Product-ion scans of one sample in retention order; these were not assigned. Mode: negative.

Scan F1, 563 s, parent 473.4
• 473.4 → 100

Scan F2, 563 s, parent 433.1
• 339.0 → 11
• 287.0 → 6
• 286.0 → 29
• 285.0 → 100
• 269.3 → 11
• 211.0 → 19

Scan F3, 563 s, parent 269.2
• 269.2 → 100
• 173.4 → 1

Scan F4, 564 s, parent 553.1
• 535.3 → 5
• 269.2 → 6
• 198.8 → 5
• 196.8 → 8
• 126.9 → 100

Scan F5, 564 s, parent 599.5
• 271.3 → 3
• 270.3 → 15
• 269.2 → 100
• 126.9 → 9

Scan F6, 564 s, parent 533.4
• 533.4 → 9
• 475.4 → 12
• 474.4 → 25
• 473.4 → 4
• 473.4 → 100
• 457.3 → 5
• 126.9 → 34

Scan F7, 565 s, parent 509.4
• 126.9 → 100

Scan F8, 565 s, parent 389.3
• 329.3 → 100

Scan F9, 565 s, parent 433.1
• 339.0 → 14
• 286.0 → 26
• 285.0 → 100
• 270.2 → 24
• 269.3 → 54

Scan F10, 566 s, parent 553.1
• 196.8 → 6
• 126.9 → 100

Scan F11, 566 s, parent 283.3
• 283.3 → 100
• 282.3 → 48

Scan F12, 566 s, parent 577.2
• 126.9 → 100

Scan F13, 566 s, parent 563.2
• 126.9 → 100

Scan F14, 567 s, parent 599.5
• 270.3 → 19
• 269.2 → 100
• 126.9 → 7

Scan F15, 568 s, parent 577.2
• 126.9 → 100

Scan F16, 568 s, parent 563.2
• 126.9 → 100

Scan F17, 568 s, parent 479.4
• 126.9 → 100

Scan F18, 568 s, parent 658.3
• 126.9 → 100

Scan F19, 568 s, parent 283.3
• 283.3 → 100
• 282.2 → 15

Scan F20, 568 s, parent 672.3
• 670.5 → 4
• 488.3 → 4
• 468.2 → 5
• 448.2 → 10
• 305.0 → 5
• 285.3 → 7
• 284.3 → 30
• 269.2 → 5
• 172.9 → 9
• 126.9 → 100

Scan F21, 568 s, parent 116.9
• 116.9 → 100

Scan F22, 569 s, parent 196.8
• 178.9 → 100
• 126.9 → 50

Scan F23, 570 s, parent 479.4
• 126.9 → 100

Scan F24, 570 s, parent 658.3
• 468.2 → 4
• 284.3 → 9
• 283.2 → 3
• 126.9 → 100

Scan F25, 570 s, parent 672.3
• 611.3 → 6
• 536.7 → 6
• 512.2 → 8
• 468.3 → 10
• 448.2 → 6
• 428.2 → 6
• 285.3 → 10
• 284.3 → 46
• 282.3 → 8
• 269.2 → 5
• 265.0 → 7
• 126.9 → 100

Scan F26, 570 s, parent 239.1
• 223.0 → 100
• 221.1 → 76

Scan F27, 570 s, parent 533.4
• 533.4 → 8
• 475.4 → 9
• 474.4 → 42
• 473.4 → 100
• 227.2 → 4
• 220.1 → 4
• 192.1 → 4
• 126.9 → 26

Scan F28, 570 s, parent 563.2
• 126.9 → 100

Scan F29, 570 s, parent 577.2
• 126.9 → 100

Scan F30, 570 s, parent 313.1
• 255.2 → 100

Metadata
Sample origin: Asparagopsis taxiformis
MS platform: Bruker timsTOF
Preparation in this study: Freeze-dried biomass extracted with DCM:MeOH 2:1, fractionated by VLC (B', D', F', H', I'); Kinetex C18 reversed phase, water/acetonitrile with formic acid gradient, timsTOF Pro 2, negative ESI, DDA.
This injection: time: Summer; sampling year: 2023; material: gametophyte thalli; fractiontype: B'; sample source: sample
Dataset: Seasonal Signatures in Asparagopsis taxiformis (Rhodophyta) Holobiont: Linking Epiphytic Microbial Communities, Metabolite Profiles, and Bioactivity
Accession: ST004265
